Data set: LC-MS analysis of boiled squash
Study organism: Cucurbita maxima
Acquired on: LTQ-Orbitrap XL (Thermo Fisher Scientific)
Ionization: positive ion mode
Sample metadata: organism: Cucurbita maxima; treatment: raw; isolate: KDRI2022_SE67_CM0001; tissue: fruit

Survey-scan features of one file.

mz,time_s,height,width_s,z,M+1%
264.071,724,1.0e5,8,-,-
309.118,724,7.8e4,12,-,-
818.412,724,7.6e4,116,-,-
190.071,725,1.8e5,9,-,-
342.139,725,8.3e4,10,-,-
357.129,727,1.2e5,6,-,-
434.202,727,1.0e5,7,-,-
321.165,727,7.1e4,10,-,-
506.187,728,3.6e5,7,1,21
456.207,728,2.3e5,12,1,19
460.181,728,1.5e5,6,-,-
448.181,728,1.2e5,6,-,-
410.202,728,1.1e5,7,-,-
227.139,728,1.1e5,13,1,14
398.202,728,7.6e4,7,-,-
371.145,728,7.3e4,7,-,-
136.076,729,6.4e5,15,-,-
132.097,729,4.9e5,12,1,11
363.155,729,1.5e5,7,-,-
132.113,729,1.5e5,10,-,-
132.089,729,1.4e5,12,-,-
432.186,729,9.8e4,7,-,-
183.078,729,9.4e4,10,-,-
344.134,729,8.5e4,16,-,-
516.228,731,2.2e5,7,1,20
566.208,731,1.6e5,9,1,22
382.207,731,1.4e5,7,-,-
610.234,731,6.8e4,4,-,-
322.107,732,3.4e5,9,1,7
204.134,732,2.0e5,7,-,-
319.150,732,1.7e5,7,-,-
522.379,732,9.0e4,13,1,34
165.052,732,8.2e4,12,-,-
313.176,732,8.1e4,7,-,-
646.255,732,8.1e4,10,1,31
428.212,732,7.6e4,9,-,-
1232.791,732,7.5e4,18,1,84
478.192,732,7.4e4,9,-,-
560.234,732,7.1e4,7,-,-
312.165,732,7.0e4,9,-,-
458.223,734,2.8e5,9,1,24
240.086,735,2.6e5,7,-,-
1078.404,737,9.6e4,7,1,43
309.118,737,8.8e4,7,-,-
391.146,738,4.8e5,6,1,12
262.038,738,2.4e5,9,1,7
508.202,738,2.1e5,18,1,19
319.161,738,1.6e5,7,-,-
383.206,738,1.0e5,7,-,-
294.155,740,3.5e5,16,1,11
526.195,740,1.5e5,7,1,22
582.291,740,1.5e5,7,1,26
147.044,740,7.0e4,9,-,-
363.155,741,3.9e5,8,1,17
183.078,741,2.4e5,8,-,-
696.234,741,1.8e5,8,1,31
308.135,741,1.4e5,9,-,-
552.228,741,1.1e5,9,1,25
443.112,741,8.2e4,7,-,-
624.186,741,7.5e4,6,-,-
123.044,741,6.6e4,9,-,-
369.129,743,2.8e5,8,1,16
182.073,743,2.7e5,10,-,-
698.251,743,2.2e5,10,1,30
182.087,743,2.0e5,13,1,18
182.088,743,1.9e5,9,1,18
182.090,743,1.9e5,10,1,19
182.071,743,1.4e5,8,-,-
182.091,743,1.2e5,10,-,-
868.272,743,9.3e4,9,1,35
610.212,743,8.4e4,24,-,-
188.055,744,2.2e5,15,-,-
194.067,744,8.7e4,7,-,-
939.458,746,1.9e5,20,2,98
281.074,746,1.1e5,19,-,-
297.048,746,8.8e4,22,-,-
704.236,746,6.8e4,6,-,-
233.113,746,6.6e4,10,-,-
446.151,747,6.3e5,7,1,15
189.123,747,1.2e5,9,-,-
867.366,747,1.1e5,20,1,36
304.150,747,1.1e5,16,-,-
434.177,747,7.7e4,10,-,-
1240.457,747,7.4e4,7,1,67
221.149,749,1.4e5,12,-,-
416.124,750,2.5e5,4,-,-
591.225,750,2.1e5,7,1,28
932.312,750,1.3e5,9,1,33
198.074,750,8.8e4,10,-,-
356.137,750,8.1e4,9,-,-
288.065,750,7.4e4,13,-,-
132.057,750,6.6e4,9,-,-
1089.361,751,1.3e5,13,1,52
174.124,751,6.7e4,7,-,-
393.132,753,6.8e4,6,-,-
478.228,754,2.7e5,14,1,24
292.139,754,2.5e5,17,1,11
206.102,754,1.9e5,7,-,-
423.233,754,9.0e4,10,-,-
1232.791,754,7.6e4,13,1,66
546.276,756,1.0e5,10,-,-
522.379,756,9.4e4,10,1,33
626.266,756,8.0e4,7,-,-
456.207,757,1.7e5,11,1,21
390.212,757,1.3e5,10,-,-
132.108,759,2.9e5,11,-,-
132.095,759,2.5e5,16,-,-
138.091,759,2.1e5,9,-,-
707.273,759,1.9e5,14,1,28
132.092,759,1.7e5,10,-,-
1246.411,759,1.6e5,6,1,66
1017.983,759,1.4e5,14,2,98
471.245,759,1.3e5,10,-,-
121.065,759,1.1e5,7,-,-
1038.842,759,1.1e5,7,-,-
693.082,759,7.7e4,13,-,-
132.075,759,7.6e4,11,-,-
1024.415,759,6.6e4,16,1,56
578.194,760,4.7e5,13,1,17
668.262,760,1.3e5,9,-,-
762.268,760,8.8e4,7,-,-
830.315,760,8.0e4,7,-,-
233.149,761,5.7e5,6,1,12
756.278,761,1.4e5,7,-,-
133.099,761,1.4e5,7,-,-
353.053,761,7.4e4,9,-,-
527.231,763,3.4e5,8,1,22
217.107,763,2.4e5,8,-,-
364.160,763,2.1e5,6,-,-
472.239,763,1.9e5,14,1,19
529.207,763,1.8e5,6,1,20
434.202,763,1.7e5,8,1,18
398.162,763,1.4e5,9,-,-
406.148,763,1.2e5,6,-,-
280.088,763,1.2e5,8,-,-
199.096,763,9.0e4,8,-,-
268.139,765,5.1e5,8,1,9
127.039,765,4.3e5,22,-,-
251.112,765,1.5e5,9,-,-
272.101,765,1.3e5,8,-,-
503.233,765,1.2e5,6,-,-
289.068,765,8.7e4,11,-,-
253.121,765,7.6e4,8,-,-
512.197,765,7.4e4,6,-,-
446.151,766,4.4e5,9,1,15
296.170,766,3.1e5,11,1,11
273.094,766,1.4e5,11,-,-
606.189,768,8.5e4,11,-,-
152.057,769,3.4e5,10,-,-
474.160,769,1.9e5,7,1,18
191.103,769,1.4e5,8,-,-
400.182,769,1.0e5,7,-,-
295.102,769,8.8e4,8,-,-
386.202,769,7.6e4,8,-,-
363.126,769,7.3e4,12,-,-
235.175,769,7.3e4,30,-,-
421.113,769,7.3e4,11,-,-
439.123,769,7.0e4,8,-,-
379.100,769,7.0e4,12,-,-
198.097,769,6.6e4,13,-,-
259.129,771,1.3e5,8,-,-
252.109,773,3.6e5,7,1,11
267.097,773,2.4e5,8,-,-
204.087,773,2.1e5,28,1,9
261.144,773,8.0e4,7,-,-
186.076,774,1.6e5,13,-,-
194.117,774,7.0e4,12,-,-
210.076,776,2.5e5,8,-,-
328.139,776,7.5e4,12,-,-
580.260,776,6.8e4,7,-,-
233.113,778,3.7e5,13,1,7
130.086,778,2.6e5,17,1,6
255.095,778,2.4e5,10,1,6
190.071,778,1.5e5,13,-,-
271.069,778,8.2e4,10,-,-
127.039,779,4.6e5,32,-,-
217.107,779,3.0e5,11,1,11
398.162,779,1.8e5,8,2,29
529.207,779,1.8e5,10,1,22
272.101,779,1.8e5,11,2,25
280.088,779,1.6e5,10,2,18
406.148,779,1.0e5,8,-,-
238.130,779,9.1e4,6,-,-
524.222,779,9.0e4,6,-,-
270.147,779,7.6e4,10,-,-
559.169,779,7.4e4,8,-,-
189.123,779,6.8e4,8,-,-
504.192,781,2.5e5,11,1,15
169.086,781,7.3e4,10,-,-
307.102,781,7.2e4,13,-,-
383.145,783,2.7e5,12,1,19
261.090,784,6.9e4,10,-,-
216.087,786,1.1e5,12,-,-
371.145,788,5.4e5,17,1,17
416.155,789,1.6e5,8,-,-
282.155,791,1.7e5,15,1,11
325.113,791,1.1e5,8,-,-
253.122,791,9.0e4,21,-,-
277.086,791,7.0e4,25,-,-
415.181,792,4.9e5,8,1,17
